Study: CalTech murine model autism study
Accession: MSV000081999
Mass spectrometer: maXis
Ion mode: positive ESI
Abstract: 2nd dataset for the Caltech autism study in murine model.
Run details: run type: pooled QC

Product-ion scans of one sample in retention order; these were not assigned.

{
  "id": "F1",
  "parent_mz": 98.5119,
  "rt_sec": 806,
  "masses": [77.0015, 77.9989, 78.9991, 79.0170, 82.9962, 86.0046, 87.0041, 88.0052, 95.0108, 96.0095, 97.0086],
  "heights": [23, 217, 26, 25, 38, 41, 999, 100, 29, 456, 62]
}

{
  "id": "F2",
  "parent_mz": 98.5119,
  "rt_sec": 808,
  "masses": [77.9969, 78.9988, 86.0086, 87.0041, 88.0049, 90.9456, 91.0033, 96.0098, 97.0097],
  "heights": [99, 25, 67, 999, 46, 29, 27, 548, 111]
}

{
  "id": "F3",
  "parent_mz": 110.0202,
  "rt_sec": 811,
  "masses": [77.9994, 82.9956, 86.0051, 87.0041, 88.0052, 90.0069, 90.9479, 95.0126, 96.0098, 97.0089, 98.0159, 99.0127, 99.9478, 105.0146],
  "heights": [226, 45, 77, 999, 71, 22, 38, 45, 450, 25, 68, 324, 55, 55]
}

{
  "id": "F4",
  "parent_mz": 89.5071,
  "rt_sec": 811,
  "masses": [77.9993, 86.0068, 87.0043],
  "heights": [158, 86, 999]
}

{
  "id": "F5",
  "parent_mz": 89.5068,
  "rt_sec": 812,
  "masses": [77.9994, 82.9960, 86.0061, 87.0040],
  "heights": [143, 24, 96, 999]
}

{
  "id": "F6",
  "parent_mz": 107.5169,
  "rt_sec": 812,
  "masses": [82.9990, 86.0051, 87.0029, 95.0097, 97.9466, 103.0292],
  "heights": [486, 694, 999, 736, 694, 444]
}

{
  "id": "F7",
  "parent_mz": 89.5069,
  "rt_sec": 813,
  "masses": [77.9986, 86.0070, 87.0038],
  "heights": [170, 99, 999]
}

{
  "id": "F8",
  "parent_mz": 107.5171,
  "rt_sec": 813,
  "masses": [84.0126, 86.0041, 88.9538, 93.0221, 95.0140, 96.0075, 97.9508],
  "heights": [627, 783, 999, 509, 803, 744, 411]
}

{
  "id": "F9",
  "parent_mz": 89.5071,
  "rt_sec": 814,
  "masses": [77.9989, 82.9976, 86.0066, 87.0043],
  "heights": [153, 32, 101, 999]
}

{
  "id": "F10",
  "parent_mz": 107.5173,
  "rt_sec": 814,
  "masses": [84.0165, 86.0063, 90.0200, 93.0220, 95.0129, 97.9544, 98.0077, 104.0238, 105.0391],
  "heights": [546, 999, 185, 260, 856, 252, 168, 218, 235]
}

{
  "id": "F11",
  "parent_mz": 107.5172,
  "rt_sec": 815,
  "masses": [84.0100, 86.0071, 93.0217, 95.0114, 97.8775, 98.0352, 105.9964],
  "heights": [483, 999, 403, 467, 258, 548, 500]
}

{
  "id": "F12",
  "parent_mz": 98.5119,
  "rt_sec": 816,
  "masses": [77.9990, 86.0059, 87.0044, 90.9468, 95.0115, 96.0097, 97.0111],
  "heights": [186, 97, 999, 41, 24, 531, 27]
}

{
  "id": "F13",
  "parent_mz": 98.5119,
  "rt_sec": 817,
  "masses": [77.9988, 86.0050, 87.0039, 88.0031, 90.9482, 95.0110, 96.0096, 97.0097],
  "heights": [194, 38, 999, 21, 24, 56, 659, 22]
}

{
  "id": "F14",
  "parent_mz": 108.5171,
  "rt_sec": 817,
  "masses": [76.9996, 77.9987, 81.9997, 82.9968, 86.0066, 87.0043, 89.9623, 90.9488, 95.0123, 96.0094, 97.1331, 99.0125, 99.9220, 99.9493, 104.0160, 105.0136],
  "heights": [63, 261, 21, 43, 276, 999, 34, 77, 157, 360, 21, 31, 23, 57, 21, 36]
}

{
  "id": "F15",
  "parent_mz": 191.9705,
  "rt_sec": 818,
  "masses": [110.0761, 113.9617, 125.9619, 131.9274, 132.9570, 137.1255, 141.9581, 149.9390, 149.9585, 150.9339, 150.9685, 151.9651, 155.9764, 156.0205, 159.9745, 164.9855, 165.0082, 168.9441, 172.9709, 173.9567, 174.9810, 191.9695],
  "heights": [149, 297, 140, 149, 621, 166, 130, 333, 419, 225, 693, 135, 270, 135, 216, 382, 216, 572, 211, 234, 194, 999]
}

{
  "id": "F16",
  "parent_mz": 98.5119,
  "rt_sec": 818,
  "masses": [77.9993, 79.0003, 82.9980, 86.0055, 87.0043, 90.0066, 90.9436, 95.0112, 96.0092, 97.0090],
  "heights": [180, 22, 29, 57, 999, 26, 22, 54, 572, 65]
}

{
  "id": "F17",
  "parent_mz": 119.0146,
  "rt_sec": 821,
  "masses": [76.9344, 76.9996, 90.9010, 92.9030, 94.9496, 97.0128, 99.0114, 102.8996, 104.9407, 107.9740, 108.0148, 109.0215, 110.0655, 111.9695, 112.9793, 113.9367, 113.9620, 117.0142],
  "heights": [77, 101, 56, 71, 130, 68, 101, 136, 59, 59, 999, 62, 36, 107, 184, 95, 68, 166]
}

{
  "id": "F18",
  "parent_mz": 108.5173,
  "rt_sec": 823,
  "masses": [77.0029, 77.9988, 82.9980, 85.9575, 86.0073, 87.0048, 88.0009, 89.0129, 94.0077, 95.0129, 96.0093, 97.9533, 98.0117, 99.0167, 99.9460, 102.9517, 105.0136],
  "heights": [75, 201, 100, 20, 308, 999, 24, 21, 33, 143, 578, 59, 54, 36, 37, 29, 49]
}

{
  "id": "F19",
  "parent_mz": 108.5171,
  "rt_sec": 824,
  "masses": [77.9991, 82.9961, 86.0069, 87.0043, 90.9023, 95.0109, 95.9898, 96.0094, 97.9530, 98.0161, 99.0120, 99.9468, 105.0153, 106.0124],
  "heights": [174, 21, 257, 999, 20, 103, 33, 217, 29, 26, 39, 97, 29, 46]
}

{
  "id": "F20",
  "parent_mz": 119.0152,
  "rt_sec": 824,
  "masses": [76.0416, 85.9447, 97.0149, 98.0101, 99.0105, 107.0156, 107.0380, 108.0139, 108.9563, 109.0158, 110.0368, 110.9843, 112.9784, 113.9637, 114.9472, 116.0299, 119.0164],
  "heights": [65, 125, 62, 84, 187, 168, 81, 999, 50, 93, 156, 68, 56, 115, 96, 81, 128]
}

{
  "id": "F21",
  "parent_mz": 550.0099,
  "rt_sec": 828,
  "masses": [115.9593, 116.9601, 133.9695, 149.9414, 151.9802, 155.1451, 267.9413, 280.8192, 299.8112, 342.2873, 397.3437, 425.8920, 457.7893, 464.8278, 472.3478, 475.7570, 525.9932, 526.9957, 527.4946, 527.9995, 528.4952, 538.4961],
  "heights": [343, 58, 167, 55, 57, 54, 57, 66, 58, 52, 80, 52, 52, 52, 60, 57, 92, 999, 153, 121, 75, 184]
}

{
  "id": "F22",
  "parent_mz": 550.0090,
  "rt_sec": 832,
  "masses": [115.9597, 133.9687, 250.9149, 317.9424, 321.9306, 328.9079, 390.3633, 410.7802, 429.3017, 463.8576, 485.3616, 486.9463, 498.9722, 511.3719, 525.9990, 526.9942, 527.4971, 528.0090, 528.5059, 538.0028, 538.5025, 538.9966],
  "heights": [187, 109, 81, 55, 48, 43, 45, 54, 44, 47, 56, 44, 44, 56, 70, 999, 286, 67, 60, 48, 52, 49]
}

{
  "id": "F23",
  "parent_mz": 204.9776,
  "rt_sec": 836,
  "masses": [113.9642, 121.9655, 123.9622, 131.9628, 144.9615, 150.9648, 158.9751, 161.9509, 162.9723, 163.9721, 165.0205, 170.0907, 172.9820, 175.9751, 176.9853, 180.9786, 181.9912, 182.9846, 183.0199, 185.9832, 193.9888, 204.9783],
  "heights": [192, 623, 280, 410, 217, 184, 690, 176, 192, 205, 222, 150, 171, 422, 999, 163, 397, 301, 347, 192, 196, 313]
}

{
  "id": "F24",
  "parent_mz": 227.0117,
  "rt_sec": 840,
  "masses": [84.9603, 98.9744, 113.9645, 115.9626, 116.9863, 117.9696, 125.9940, 131.9752, 140.0022, 143.9585, 157.9923, 158.0125, 162.9996, 176.0020, 176.0286, 185.9854, 186.9527, 186.9824, 194.9907, 201.9023, 203.9999, 204.9749],
  "heights": [132, 710, 417, 194, 537, 132, 165, 400, 999, 433, 305, 809, 347, 305, 173, 743, 165, 153, 400, 145, 355, 140]
}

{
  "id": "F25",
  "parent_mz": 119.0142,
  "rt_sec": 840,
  "masses": [87.9688, 89.9634, 99.0089, 107.0208, 108.0145, 112.9788, 113.9642, 114.9584],
  "heights": [130, 75, 185, 275, 999, 305, 295, 120]
}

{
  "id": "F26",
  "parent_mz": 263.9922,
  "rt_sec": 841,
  "masses": [102.9706, 131.9901, 132.8892, 150.9734, 157.9659, 158.9646, 172.9489, 173.9621, 174.9839, 175.9790, 179.9851, 190.9798, 193.9911, 198.9503, 203.0328, 220.9848, 221.9837, 226.2431, 234.8918, 248.9062, 255.0454, 262.1367],
  "heights": [119, 128, 136, 149, 208, 111, 94, 119, 102, 999, 106, 123, 170, 123, 132, 102, 128, 132, 106, 187, 98, 111]
}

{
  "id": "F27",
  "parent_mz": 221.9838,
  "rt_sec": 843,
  "masses": [97.9665, 116.9729, 132.9665, 139.9617, 139.9986, 140.9539, 141.9562, 149.0305, 149.9615, 159.9661, 160.9653, 174.9882, 175.9824, 179.9946, 186.0060, 191.0988, 193.0043, 193.0274, 198.9740, 202.9732, 206.9241, 211.9736],
  "heights": [273, 159, 114, 281, 143, 130, 999, 151, 114, 612, 130, 118, 122, 122, 151, 110, 135, 118, 118, 135, 143, 122]
}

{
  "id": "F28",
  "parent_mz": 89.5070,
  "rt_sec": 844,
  "masses": [77.9991, 82.9982, 86.0066, 87.0041],
  "heights": [117, 28, 79, 999]
}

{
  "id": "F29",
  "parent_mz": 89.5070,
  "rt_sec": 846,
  "masses": [77.9982, 86.0056, 87.0042],
  "heights": [153, 80, 999]
}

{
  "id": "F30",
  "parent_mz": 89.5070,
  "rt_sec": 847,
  "masses": [77.9987, 86.0061, 87.0040],
  "heights": [146, 118, 999]
}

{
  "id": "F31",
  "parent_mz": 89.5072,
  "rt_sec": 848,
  "masses": [76.9999, 77.9991, 82.9991, 86.0060, 87.0040],
  "heights": [24, 239, 28, 76, 999]
}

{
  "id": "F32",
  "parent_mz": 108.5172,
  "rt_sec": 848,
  "masses": [77.0032, 79.0240, 79.9394, 85.9328, 86.0069, 87.0045, 87.0976, 88.9525, 88.9821, 90.9486, 95.0116, 96.0097, 99.9456, 105.0159],
  "heights": [100, 58, 37, 35, 672, 999, 52, 65, 77, 54, 92, 387, 46, 108]
}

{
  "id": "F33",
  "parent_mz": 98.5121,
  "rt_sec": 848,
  "masses": [77.0081, 77.9983, 82.9978, 86.0062, 87.0044, 88.0053, 90.9447, 95.0103, 96.0089],
  "heights": [35, 243, 47, 112, 999, 27, 36, 30, 558]
}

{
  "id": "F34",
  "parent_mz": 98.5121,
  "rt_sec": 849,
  "masses": [77.9975, 78.9986, 81.9997, 86.0060, 87.0039, 88.9529, 90.9464, 95.0112, 96.0106],
  "heights": [102, 27, 32, 63, 999, 22, 20, 93, 344]
}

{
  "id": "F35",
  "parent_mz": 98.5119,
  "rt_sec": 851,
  "masses": [77.0009, 77.9992, 86.0051, 86.9836, 87.0037, 90.0067, 91.9457, 96.0090],
  "heights": [42, 237, 226, 59, 999, 30, 22, 647]
}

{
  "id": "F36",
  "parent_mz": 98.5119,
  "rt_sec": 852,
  "masses": [77.9979, 86.0065, 87.0043, 87.1036, 88.0115, 90.9462, 96.0092],
  "heights": [211, 31, 999, 43, 30, 28, 587]
}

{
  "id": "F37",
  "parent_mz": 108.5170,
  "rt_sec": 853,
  "masses": [87.0040, 92.0147, 95.0048, 96.0100, 97.0074, 99.9483, 102.9180],
  "heights": [999, 211, 180, 211, 150, 337, 144]
}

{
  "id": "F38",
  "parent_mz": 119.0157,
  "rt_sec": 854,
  "masses": [76.9356, 90.9504, 107.0192, 108.0151, 108.9598, 113.9629],
  "heights": [490, 352, 470, 235, 392, 999]
}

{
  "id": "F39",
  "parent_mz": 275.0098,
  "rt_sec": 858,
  "masses": [132.9583, 150.9672, 155.9751, 159.9614, 172.9705, 173.9538, 173.9832, 180.9601, 189.0038, 190.9871, 191.9735, 209.9811, 213.1856, 214.9855, 232.9947, 233.9899, 236.9854, 240.0070, 251.9934, 259.9446, 270.8717, 271.0821],
  "heights": [406, 199, 188, 111, 177, 140, 144, 114, 103, 125, 999, 118, 118, 726, 170, 339, 114, 140, 103, 177, 107, 103]
}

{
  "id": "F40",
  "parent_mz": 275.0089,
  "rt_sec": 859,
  "masses": [116.9626, 130.1215, 132.9574, 142.9554, 150.9687, 155.0914, 167.9738, 173.9580, 173.9855, 189.0159, 190.9941, 191.9711, 192.9822, 209.9826, 214.9858, 225.0152, 232.9672, 232.9924, 233.9776, 234.9847, 250.9273, 251.9936],
  "heights": [119, 127, 614, 233, 397, 139, 176, 213, 160, 131, 221, 999, 233, 569, 360, 119, 135, 184, 225, 151, 131, 413]
}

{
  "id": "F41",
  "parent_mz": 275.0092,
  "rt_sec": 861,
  "masses": [114.9476, 131.9499, 132.9597, 142.9509, 155.9768, 172.0002, 174.9602, 186.9939, 188.9975, 191.9701, 192.9769, 193.0005, 204.9771, 209.9829, 214.9885, 215.9897, 216.9886, 233.9841, 234.9923, 240.9052, 245.9414, 251.9911],
  "heights": [212, 104, 386, 249, 368, 141, 108, 100, 100, 999, 108, 160, 149, 245, 364, 178, 197, 160, 197, 123, 123, 275]
}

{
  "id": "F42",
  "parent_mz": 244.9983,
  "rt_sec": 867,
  "masses": [98.9713, 116.9611, 127.0372, 132.9463, 140.9901, 142.9471, 149.9617, 150.9682, 156.9800, 157.9590, 158.9720, 162.0154, 162.9686, 173.9643, 174.9903, 175.9757, 176.9811, 193.9841, 203.9734, 204.9827, 221.9793, 222.9872],
  "heights": [106, 123, 103, 129, 113, 123, 166, 189, 242, 123, 246, 123, 136, 103, 129, 345, 451, 133, 189, 411, 999, 149]
}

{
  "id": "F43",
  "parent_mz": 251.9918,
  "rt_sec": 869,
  "masses": [130.9647, 140.9642, 150.9418, 158.9580, 165.0029, 179.9211, 185.9306, 186.9289, 189.9735, 192.9468, 194.9786, 203.9367, 205.9401, 207.0272, 209.9215, 209.9792, 227.9366, 228.8927, 231.9471, 241.9079, 245.9338, 246.9982],
  "heights": [121, 130, 125, 179, 135, 140, 203, 212, 338, 140, 159, 246, 135, 154, 275, 125, 999, 169, 121, 130, 140, 217]
}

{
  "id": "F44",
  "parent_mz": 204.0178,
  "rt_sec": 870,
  "masses": [98.9761, 121.9646, 131.9644, 132.9559, 139.9954, 140.9706, 148.9730, 149.9584, 150.9701, 158.0590, 158.9754, 159.9377, 163.0215, 163.9642, 175.9773, 176.9837, 179.9854, 180.0400, 180.9836, 181.9953, 186.0205, 193.9872],
  "heights": [167, 211, 174, 188, 140, 119, 194, 140, 269, 143, 740, 119, 191, 106, 198, 999, 109, 116, 140, 123, 150, 133]
}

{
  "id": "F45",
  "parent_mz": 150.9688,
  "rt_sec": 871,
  "masses": [98.9570, 110.9030, 110.9739, 123.0273, 128.0220, 128.9886, 132.9618, 136.9636, 139.0480, 141.9763, 142.9528, 143.9593, 144.9795, 146.9952, 150.9694],
  "heights": [80, 102, 121, 95, 95, 139, 168, 77, 121, 62, 161, 150, 99, 51, 999]
}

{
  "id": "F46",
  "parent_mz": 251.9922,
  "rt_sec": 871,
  "masses": [130.9579, 135.0975, 142.9501, 145.9683, 147.9955, 150.9711, 160.9089, 168.9223, 173.9620, 178.9214, 185.9300, 189.9761, 203.9396, 204.9456, 210.9779, 210.9944, 212.9984, 227.9392, 240.9542, 245.9506, 246.9507, 247.0070],
  "heights": [106, 135, 114, 165, 106, 144, 123, 148, 203, 224, 207, 169, 250, 165, 178, 123, 110, 999, 140, 724, 233, 190]
}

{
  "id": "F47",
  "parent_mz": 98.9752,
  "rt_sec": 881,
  "masses": [77.9567, 78.0000, 87.0043, 95.9977, 96.0113, 98.9744],
  "heights": [105, 178, 144, 105, 90, 999]
}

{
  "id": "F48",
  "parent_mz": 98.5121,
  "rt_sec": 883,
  "masses": [82.9966, 87.0044, 96.0091],
  "heights": [852, 822, 999]
}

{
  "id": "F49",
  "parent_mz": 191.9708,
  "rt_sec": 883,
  "masses": [100.9669, 125.9633, 128.9816, 131.0026, 132.9568, 134.9721, 142.9462, 149.0511, 149.9414, 150.9653, 152.0416, 155.9706, 157.9582, 164.0287, 165.0166, 167.9513, 167.9769, 168.9764, 173.9597, 174.0027, 174.9659, 191.9723],
  "heights": [135, 95, 144, 135, 441, 90, 243, 90, 103, 477, 103, 99, 103, 216, 166, 122, 301, 112, 364, 162, 95, 999]
}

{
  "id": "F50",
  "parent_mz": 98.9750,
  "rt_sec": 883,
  "masses": [83.9976, 86.9867, 87.0024, 97.0107, 98.9744],
  "heights": [76, 70, 93, 70, 999]
}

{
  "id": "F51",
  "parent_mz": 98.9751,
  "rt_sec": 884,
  "masses": [77.9998, 87.0037, 97.0112, 98.9761],
  "heights": [77, 207, 69, 999]
}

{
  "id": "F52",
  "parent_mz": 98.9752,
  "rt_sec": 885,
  "masses": [87.0040, 87.9466, 97.0095, 97.0257, 98.9757],
  "heights": [129, 52, 57, 99, 999]
}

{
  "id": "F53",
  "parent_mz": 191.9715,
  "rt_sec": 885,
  "masses": [89.0714, 100.9373, 101.0588, 113.9643, 114.9467, 128.9948, 131.9532, 132.9570, 142.9214, 142.9529, 146.0177, 148.9916, 149.0153, 150.9704, 151.9712, 157.0279, 163.9894, 164.0279, 164.9811, 169.9967, 173.9576, 191.9698],
  "heights": [117, 85, 100, 89, 117, 117, 181, 672, 89, 302, 146, 89, 132, 256, 85, 132, 107, 103, 89, 132, 363, 999]
}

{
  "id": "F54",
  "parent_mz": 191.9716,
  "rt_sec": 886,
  "masses": [116.9642, 122.0120, 132.9566, 142.9531, 143.0920, 144.9583, 146.9934, 148.0881, 148.9985, 149.9625, 150.9698, 156.0208, 164.0657, 164.9848, 168.8967, 168.9755, 172.9781, 173.9561, 174.9709, 180.9873, 186.0199, 191.9706],
  "heights": [81, 87, 529, 103, 117, 187, 81, 109, 90, 138, 445, 87, 81, 141, 87, 122, 141, 369, 166, 84, 95, 999]
}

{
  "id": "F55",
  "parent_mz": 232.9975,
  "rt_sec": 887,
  "masses": [113.9696, 130.9948, 132.9603, 142.9517, 144.9582, 150.9696, 166.8672, 173.9605, 190.9614, 190.9956, 191.9728, 192.9710, 200.1309, 208.9821, 209.9798, 210.9749, 212.0017, 214.9900, 217.1236, 225.0339, 230.9698, 232.9971],
  "heights": [150, 115, 258, 146, 200, 131, 127, 500, 150, 184, 999, 211, 115, 135, 553, 161, 108, 173, 104, 142, 123, 108]
}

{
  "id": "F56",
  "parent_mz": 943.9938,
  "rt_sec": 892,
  "masses": [207.0286, 335.1678, 492.6743, 524.6487, 560.9086, 594.5799, 617.8076, 648.2289, 669.5291, 716.3514, 744.7848, 758.7763, 761.7885, 767.8415, 784.8042, 798.8455, 824.5853, 825.6509, 852.7589, 902.2271, 938.5912, 943.9918],
  "heights": [103, 108, 108, 192, 117, 80, 66, 113, 155, 113, 206, 117, 70, 98, 94, 145, 75, 98, 75, 98, 75, 999]
}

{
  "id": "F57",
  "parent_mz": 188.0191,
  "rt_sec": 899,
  "masses": [79.0410, 84.9593, 93.0324, 98.9759, 100.9706, 106.9689, 113.9614, 116.9842, 117.9660, 131.9785, 139.0192, 141.0163, 144.9791, 145.0089, 145.9758, 148.9366, 148.9758, 153.0098, 162.9933, 163.0196, 164.0281, 181.0291],
  "heights": [97, 196, 73, 999, 144, 97, 123, 562, 105, 105, 179, 94, 135, 70, 126, 73, 88, 67, 103, 208, 82, 158]
}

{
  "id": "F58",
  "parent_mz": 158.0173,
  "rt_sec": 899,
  "masses": [81.9601, 90.9468, 93.0145, 98.9760, 100.9430, 111.9842, 113.9636, 116.9873, 120.0378, 123.0527, 129.9969, 130.9785, 131.9760, 132.9577, 132.9827, 134.9964, 142.9525, 143.9510, 150.9689, 151.9773, 152.9973, 155.9764],
  "heights": [48, 426, 57, 533, 107, 336, 60, 224, 54, 51, 108, 51, 44, 999, 42, 248, 343, 45, 707, 42, 42, 160]
}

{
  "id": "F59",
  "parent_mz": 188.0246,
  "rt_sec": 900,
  "masses": [84.9583, 90.9460, 98.9746, 100.9446, 100.9703, 113.9660, 116.9869, 125.0043, 128.9851, 134.0459, 135.0402, 136.0009, 143.0193, 144.0044, 145.0059, 146.0133, 158.0178, 159.0035, 163.0163, 181.0303, 182.9540, 183.0234],
  "heights": [261, 106, 999, 129, 129, 86, 318, 86, 112, 83, 103, 96, 109, 86, 337, 162, 142, 93, 453, 212, 89, 89]
}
